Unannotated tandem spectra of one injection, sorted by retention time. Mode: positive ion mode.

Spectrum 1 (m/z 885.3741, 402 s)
large (> 40 %): 575.2646
medium (10–40 %): 515.2414	516.2452	576.2676
small (≤ 10 %): 184.0521	219.0839	221.0977	259.1510	439.3536	440.3569	459.2128	473.2285	474.2305	487.2477	488.2458	495.1414	531.2322	547.2698	577.2748	593.2711	869.5587	870.5719	881.5641	881.6481	882.5965	883.5532	883.6022	885.3708

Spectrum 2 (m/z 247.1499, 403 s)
large (> 40 %): 124.0574
medium (10–40 %): 125.0613	148.0592
small (≤ 10 %): 107.0274	149.0612	165.0887	189.0903

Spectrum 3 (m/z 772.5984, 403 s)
large (> 40 %): 275.2234	292.2501	300.2771	574.5176	592.5291
medium (10–40 %): 121.0703	145.0751	184.0506	245.2108	247.2274	257.2104	274.2385	276.2250	280.2490	293.2503	301.2794	556.5065	575.5215	593.5336
small (≤ 10 %): 93.0358	131.0559	155.1184	282.2633	310.2582	364.3121	392.3497	557.5046	562.5170

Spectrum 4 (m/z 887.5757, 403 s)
large (> 40 %): 575.2639	885.5593	887.5728
medium (10–40 %): 515.2406	516.2412	576.2695
small (≤ 10 %): 219.0830	259.1519	413.2570	439.3519	445.3582	459.2119	460.2117	473.2314	474.2318	487.2463	488.2520	517.2518	547.2679	548.2712	577.2679	593.2659	797.5544	827.5390	869.5615	870.5670	884.5632	885.4438

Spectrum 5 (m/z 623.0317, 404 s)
large (> 40 %): 540.0029	623.0312
medium (10–40 %): 393.9630	415.9655	455.9819	475.9892	477.9842	558.0153
small (≤ 10 %): 269.9227	289.9298	331.9426	351.9496	353.9456	395.9583	413.9705	457.9780	541.0051	559.0176

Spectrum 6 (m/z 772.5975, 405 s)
large (> 40 %): 275.2229	292.2505	300.2766	574.5173
medium (10–40 %): 95.0513	145.0746	184.0504	247.2264	257.2102	274.2383	280.2492	282.2639	293.2491	301.2787	310.2633	556.5047	575.5201	592.5267	593.5306
small (≤ 10 %): 109.0688	121.0704	135.0882	149.0694	155.1177	276.2240	364.3123	410.3562	557.5129

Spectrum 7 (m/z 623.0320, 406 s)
large (> 40 %): 540.0038	623.0320
medium (10–40 %): 393.9623	413.9683	415.9648	455.9815	475.9898	477.9851	558.0139
small (≤ 10 %): 125.9615	269.9221	289.9294	331.9424	351.9501	353.9457	457.9784	541.0063

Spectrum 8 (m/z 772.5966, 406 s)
large (> 40 %): 275.2219	292.2500	300.2764	574.5187
medium (10–40 %): 184.0513	257.2112	274.2395	276.2251	280.2476	282.2658	293.2529	301.2790	310.2607	556.5089	561.3732	575.5201	592.5273	593.5316
small (≤ 10 %): 95.0505	105.0367	109.0700	145.0746	155.1175	245.2101	247.2246	258.2138	392.3446	562.5204

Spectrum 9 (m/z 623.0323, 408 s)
large (> 40 %): 540.0034	623.0312
medium (10–40 %): 393.9630	413.9682	415.9666	455.9828	475.9892	477.9839	558.0148
small (≤ 10 %): 289.9290	331.9424	351.9499	353.9457	457.9774	541.0083

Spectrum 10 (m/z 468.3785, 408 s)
large (> 40 %): 440.3826
medium (10–40 %): 441.3859	468.3780
small (≤ 10 %): 107.0526	109.0695	119.0547	121.0706	123.0864	133.0720	135.0888	137.1040	147.0900	149.1056	161.1080	175.1240	177.1400	191.1571	201.1418	205.1750	231.1932	245.2095	257.2101	361.1833	405.3429	406.3480	422.3734	442.3909	450.3694

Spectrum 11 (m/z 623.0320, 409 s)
large (> 40 %): 540.0037	623.0318
medium (10–40 %): 393.9621	413.9702	415.9654	455.9811	475.9887	477.9852	558.0146
small (≤ 10 %): 289.9295	291.9252	331.9433	333.9386	351.9503	353.9448	373.9553	457.9784	541.0064

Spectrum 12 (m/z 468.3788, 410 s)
large (> 40 %): 440.3823
medium (10–40 %): 441.3852	468.3779
small (≤ 10 %): 106.0191	109.0695	121.0707	133.0733	135.0888	137.1038	147.0910	149.1060	159.0932	163.1227	173.1072	175.1233	201.1436	205.1753	229.1788	231.1942	245.2095	367.3297	405.3443	406.3517	422.3680	442.3923	450.3693	465.3312	466.3636

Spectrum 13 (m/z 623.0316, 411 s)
large (> 40 %): 540.0042	623.0319
medium (10–40 %): 393.9621	413.9699	415.9660	455.9834	475.9890	477.9858	558.0141
small (≤ 10 %): 289.9300	331.9432	351.9499	353.9462	457.9787	541.0064

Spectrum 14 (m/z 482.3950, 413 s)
large (> 40 %): 137.1042	440.3828	482.3959
medium (10–40 %): 95.0518	109.0688	121.0712	123.0868	135.0882	149.1055	161.1080	179.1201	205.1748	211.1501	231.1931	245.2095	405.3456	427.3505	441.3811
small (≤ 10 %): 107.0544	133.0730	147.0897	163.1220	173.1087	175.1238	177.1401	257.2097	367.3275	464.3856

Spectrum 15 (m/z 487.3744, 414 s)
large (> 40 %): 137.1044	231.1926
medium (10–40 %): 95.0515	109.0694	121.0708	123.0870	135.0888	138.1075	149.1059	151.1219	161.1079	175.1239	179.1199	205.1745	211.1491	232.1960	245.2098	367.3268	427.3505	441.3651
small (≤ 10 %): 107.0534	133.0725	147.0902	163.1224	177.1401	189.1413	203.1588	257.2096

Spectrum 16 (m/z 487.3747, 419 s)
large (> 40 %): 95.0516	149.1060	205.1747	427.3502
medium (10–40 %): 107.0543	109.0690	121.0710	123.0877	133.0721	135.0884	137.1042	147.0917	161.1079	163.1220	167.0823	175.1247	181.0997	206.1776	209.1317	217.1758	223.1509	231.1916	237.1664	245.2098	428.3540	441.3667	442.3676
small (≤ 10 %): 191.1564

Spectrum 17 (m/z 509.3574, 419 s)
large (> 40 %): 509.3568
small (≤ 10 %): 95.0497	109.0696	121.0700	123.0856	137.1040	146.0540	175.0852	207.0803	256.2480	274.2552	275.2561	283.2491	284.2526	464.3803	469.3609	470.3527	477.3237	507.2971	507.3424	507.4373

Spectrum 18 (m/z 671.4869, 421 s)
large (> 40 %): 671.4876
medium (10–40 %): 319.2138	375.2422
small (≤ 10 %): 83.0488	95.0510	111.0878	123.0883	147.0895	180.1546	189.1443	211.0764	229.1261	253.1297	277.1223	320.2169	349.2299	376.2434	377.2494	407.2306	411.3536	413.3641	653.4757	668.4564	669.3374	669.4716	669.5456

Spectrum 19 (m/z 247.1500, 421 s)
large (> 40 %): 124.0570
medium (10–40 %): 148.0614	165.0896
small (≤ 10 %): 107.0271	107.0534	189.0894

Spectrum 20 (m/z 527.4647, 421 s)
large (> 40 %): 524.4068	525.4108
small (≤ 10 %): 95.0520	109.0691	121.0698	135.0883	137.1052	149.1061	166.0627	219.1906	237.2046	283.2477	440.3845	473.4333	506.3949	507.3974

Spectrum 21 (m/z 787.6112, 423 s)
large (> 40 %): 599.5014	787.6115
medium (10–40 %): 184.0494	227.1091	525.4642	543.4749	600.5061	615.5051	769.6013	770.6053
small (≤ 10 %): 97.0687	109.0703	125.0661	171.0780	189.0902	213.0941	245.1186	279.2149	413.3661	431.3821	445.3976	509.3489	526.4686	544.4747	608.5213	617.5134	675.5159	785.5546

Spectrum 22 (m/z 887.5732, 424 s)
large (> 40 %): 575.2632	885.5594	887.5715
medium (10–40 %): 515.2426	576.2678
small (≤ 10 %): 459.2141	473.2276	474.2342	487.2416	516.2449	517.2496	547.2700	548.2755	577.2722	593.2812	825.5387	826.5446	827.5538	828.5566	869.5619	870.5637	871.5685	884.6071	885.4656

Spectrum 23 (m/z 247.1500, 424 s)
large (> 40 %): 124.0572
medium (10–40 %): 125.0606	148.0604
small (≤ 10 %): 107.0281	149.0638	165.0891	186.0919	206.1185

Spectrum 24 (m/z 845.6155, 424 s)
large (> 40 %): 843.5998	845.6131
medium (10–40 %): 547.3604
small (≤ 10 %): 319.2100	545.3412	546.3403	548.3589	655.4951	656.4985	657.5070	825.5849	827.6038	841.5826	842.5875

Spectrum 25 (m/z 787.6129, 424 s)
large (> 40 %): 599.5038	787.6097
medium (10–40 %): 125.0661	171.0772	184.0504	227.1097	245.1212	431.3834	543.4792	600.5055	608.5190	626.5411	769.5939	770.6091	785.5668
small (≤ 10 %): 97.0671	189.0931	291.2172	300.2799	344.2701	414.3796	432.3895	525.4612	526.4684	615.4941	657.5161	675.5160	771.6169

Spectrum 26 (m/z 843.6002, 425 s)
large (> 40 %): 843.6001
medium (10–40 %): 841.5831
small (≤ 10 %): 184.0539	209.0623	211.0753	227.1099	279.2146	319.2139	320.2157	321.2271	508.3601	529.3443	531.3430	544.3427	545.3414	546.3608	547.3583	548.3608	549.3600	653.4868	655.4888	656.5027	657.5043	825.5891	826.5997	827.6088	828.6135	840.5684

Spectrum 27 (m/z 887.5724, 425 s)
large (> 40 %): 575.2644	885.5573	887.5715
medium (10–40 %): 515.2409	576.2674
small (≤ 10 %): 459.2161	473.2304	474.2307	487.2535	516.2476	547.2670	548.2749	577.2702	593.2726	594.2747	825.5375	827.5541	869.5630	870.5659

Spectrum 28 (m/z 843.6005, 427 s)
large (> 40 %): 841.5835	843.6005
small (≤ 10 %): 109.0683	184.0513	211.0754	279.2151	319.2130	320.2180	321.2291	520.3698	529.3431	543.3301	545.3429	546.3482	547.3575	548.3591	653.4764	654.4780	655.4924	656.4963	825.5906	826.5893	840.5654

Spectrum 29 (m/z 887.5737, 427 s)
large (> 40 %): 575.2642	885.5581	887.5701
medium (10–40 %): 515.2407	576.2675
small (≤ 10 %): 407.3658	459.2070	473.2263	487.2517	516.2430	547.2670	548.2678	577.2690	593.2749	825.5393	827.5532	828.5464	869.5625	870.5677	884.6135

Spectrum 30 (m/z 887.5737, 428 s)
large (> 40 %): 575.2628	885.5581	887.5711
medium (10–40 %): 515.2422	576.2664
small (≤ 10 %): 459.2118	473.2292	474.2301	487.2520	516.2422	547.2672	548.2695	577.2766	593.2746	825.5379	827.5425	828.5541	869.5708	870.5695	884.6385

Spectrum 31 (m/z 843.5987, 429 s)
large (> 40 %): 841.5840	843.5978
medium (10–40 %): 545.3435
small (≤ 10 %): 135.0892	184.0488	227.1100	319.2126	546.3505	547.3557	548.3611	634.5725	653.4894	657.5062	840.5703

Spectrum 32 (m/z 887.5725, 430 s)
large (> 40 %): 575.2647	885.5588	887.5704
medium (10–40 %): 576.2678
small (≤ 10 %): 459.2182	473.2325	487.2494	515.2405	516.2452	547.2660	548.2736	577.2647	593.2759	825.5458	826.5333	827.5529	828.5509	869.5621	870.5649	883.6359	884.6306

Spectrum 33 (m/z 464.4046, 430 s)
large (> 40 %): 464.4042
medium (10–40 %): 226.1625	254.1598	436.4075	437.4096	446.3945	447.3958
small (≤ 10 %): 93.0351	95.0520	109.0696	111.0873	121.0705	123.0858	135.0883	172.1064	208.1510	223.0439	225.0254	236.1460	240.1792	250.1618	292.2863	299.0428	418.4016	419.4038	428.3831	461.3612	462.3720

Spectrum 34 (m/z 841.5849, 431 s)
large (> 40 %): 841.5864
medium (10–40 %): 319.2122	545.3498	839.5718
small (≤ 10 %): 109.0671	135.0917	184.0513	227.1068	261.2099	337.2621	467.3085	483.3784	546.3511	547.3536	561.3665	573.3772	653.4813	655.4896	677.5131	699.6068	713.4851	824.5877	838.5635	839.4893

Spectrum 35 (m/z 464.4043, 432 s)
large (> 40 %): 436.4087	464.4059
medium (10–40 %): 226.1631	254.1581	418.3960	437.4147	446.3950
small (≤ 10 %): 95.0510	107.0534	109.0677	123.0516	123.0877	133.0711	135.0879	137.0678	137.1041	149.1082	153.0268	165.1395	172.1089	177.0679	225.0289	227.1637	236.1492	292.2830	299.0465	447.3908	448.4028

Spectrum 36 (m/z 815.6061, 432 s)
large (> 40 %): 815.6028
medium (10–40 %): 813.5849
small (≤ 10 %): 121.0755	137.0686	161.1092	184.0510	227.1122	261.2068	278.2339	279.2196	284.9895	319.2143	355.0572	503.3708	517.3452	518.3492	519.3564	520.3654	521.3707	591.4932	593.2745	634.5842	635.5844	652.5842	653.5922	655.4935	656.4936	812.5802

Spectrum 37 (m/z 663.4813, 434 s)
large (> 40 %): 177.0316	352.3850	495.2605	507.3614	563.3912	661.4640	663.4759
medium (10–40 %): 109.0682	195.0759	237.0951	251.1083	313.2630	351.2045	353.3880	356.3789	357.3825	407.2804	439.1996	496.2648	508.3670	551.3270	552.3266	564.3895	607.3914	646.7235	647.7308	660.4899
small (≤ 10 %): 225.0947

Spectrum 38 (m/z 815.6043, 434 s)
large (> 40 %): 813.5903	815.6021
medium (10–40 %): 517.3478	634.5762
small (≤ 10 %): 135.0882	184.0500	259.1828	260.2237	261.2111	278.2331	279.2191	296.2453	319.2126	356.3437	518.3462	519.3652	520.3818	523.3718	591.4985	593.2698	616.5695	635.5754	652.5926	655.4931	656.4964	657.5046	800.5911	812.5901

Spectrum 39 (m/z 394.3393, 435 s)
large (> 40 %): 394.3395
medium (10–40 %): 134.0682
small (≤ 10 %): 107.0558	135.0702	145.0742	159.0900	163.1229	171.0970	249.0999	322.2428	323.2431	335.1721

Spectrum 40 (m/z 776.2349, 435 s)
large (> 40 %): 299.0491	355.0602	359.0199
medium (10–40 %): 223.0440	284.9946	297.0708	300.0507	341.0110	356.0614	357.0578	360.0233	371.0920	372.0921	429.0819	445.1137
small (≤ 10 %): 149.0188	167.0311	224.0457	225.0250	239.0773	266.9854	281.0370	285.9945	301.0482	358.0594	373.0909	430.0829	431.0845

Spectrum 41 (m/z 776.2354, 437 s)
large (> 40 %): 299.0509	355.0600
medium (10–40 %): 223.0456	225.0246	281.0356	284.9963	356.0598	357.0594	359.0189	360.0190	361.0155	371.0922	372.0940	429.0840	430.0844	773.5704
small (≤ 10 %): 73.0093	149.0173	167.0312	224.0456	266.9855	297.0692	300.0497	301.0473	341.0064	373.0902	445.1153	774.5544

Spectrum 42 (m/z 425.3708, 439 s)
large (> 40 %): 95.0507	107.0534	109.0690	121.0698	123.0873	133.0720	135.0887	137.1037	147.0895	149.1053	161.1080	163.1240	175.1254	189.1423	191.1587	203.1592	205.1752	245.2086	407.3629	425.3688
medium (10–40 %): 119.0541	173.1103	177.1401	215.1588	217.1753	229.1757	231.1923	271.2281

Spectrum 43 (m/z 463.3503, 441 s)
large (> 40 %): 463.3484
medium (10–40 %): 461.2815	461.3930
small (≤ 10 %): 95.0525	109.0701	119.0539	135.0541	161.1073	177.0652	179.0822	191.0455	225.0241	299.0425	300.0505	461.2509

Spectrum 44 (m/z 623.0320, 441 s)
large (> 40 %): 540.0043	623.0321
medium (10–40 %): 393.9624	413.9716	415.9648	455.9817	475.9896	477.9852	558.0156
small (≤ 10 %): 269.9220	289.9288	291.9247	329.9470	331.9422	351.9505	353.9455	373.9549	395.9600	440.3829	457.9778	478.9802	541.0057

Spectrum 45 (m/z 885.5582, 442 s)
large (> 40 %): 885.5581
medium (10–40 %): 575.2638
small (≤ 10 %): 205.1766	437.1937	459.2076	473.2383	515.2429	516.2384	531.2374	547.2679	548.2715	576.2676	577.2705	591.2499	592.2708	593.2730	594.2776	607.2577	609.2651	825.5408	826.5328	827.5544	828.5594	869.5629	870.5610	881.6085	882.6314	883.6242

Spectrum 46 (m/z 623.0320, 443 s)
large (> 40 %): 540.0034	623.0317
medium (10–40 %): 331.9429	393.9630	413.9702	415.9654	455.9823	475.9896	477.9851	558.0146
small (≤ 10 %): 269.9207	287.9328	289.9294	290.9130	329.9481	333.9382	351.9496	353.9458	395.9601	457.9786	541.0067	621.4457

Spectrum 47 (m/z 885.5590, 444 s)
large (> 40 %): 885.5573
medium (10–40 %): 575.2634	576.2717
small (≤ 10 %): 437.1845	487.2464	515.2419	547.2702	548.2789	593.2810	594.2869	607.2484	608.2476	722.6323	825.5353	826.5427	827.5551	828.5565	869.5433	882.6192	883.5903

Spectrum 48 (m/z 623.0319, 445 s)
large (> 40 %): 540.0032	623.0314
medium (10–40 %): 393.9636	413.9696	415.9653	455.9819	475.9886	477.9858	541.0046	558.0151
small (≤ 10 %): 269.9220	287.9334	289.9305	290.9128	291.9245	329.9471	331.9424	351.9503	373.9563	395.9585	440.3792	457.9782	478.9785	621.4489

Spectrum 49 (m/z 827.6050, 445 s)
large (> 40 %): 825.5908	827.6028
medium (10–40 %): 529.3459	531.3632
small (≤ 10 %): 251.1118	319.2083	321.2354	530.3492	532.3595	649.5994	653.4706	655.4834	656.4948	657.5125	715.4706	824.4841	824.5821	824.6252	825.4824

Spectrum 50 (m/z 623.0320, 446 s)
large (> 40 %): 540.0041	623.0319
medium (10–40 %): 331.9435	393.9627	413.9708	415.9658	455.9835	475.9894	477.9842	541.0074	558.0137
small (≤ 10 %): 269.9214	287.9327	289.9293	290.9125	329.9479	333.9392	351.9498	353.9467	391.9655	416.9529	457.9774	478.9852	621.4503

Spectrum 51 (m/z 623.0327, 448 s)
large (> 40 %): 540.0038	623.0323
medium (10–40 %): 331.9428	393.9633	413.9700	415.9660	455.9832	475.9890	477.9853	558.0157
small (≤ 10 %): 125.9612	287.9345	289.9283	290.9144	291.9255	329.9487	351.9482	352.9359	353.9465	373.9553	395.9579	457.9784	478.9827	541.0043	559.0192	621.4482

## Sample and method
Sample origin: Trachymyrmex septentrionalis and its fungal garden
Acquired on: impact HD
Study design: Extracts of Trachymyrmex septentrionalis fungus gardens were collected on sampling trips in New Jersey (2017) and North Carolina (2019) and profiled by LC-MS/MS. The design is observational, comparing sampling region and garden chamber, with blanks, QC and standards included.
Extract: dichloromethane:methanol 2:1
Latitude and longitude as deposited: 39.87 N, 74.53 W
Material: fungus garden
Study: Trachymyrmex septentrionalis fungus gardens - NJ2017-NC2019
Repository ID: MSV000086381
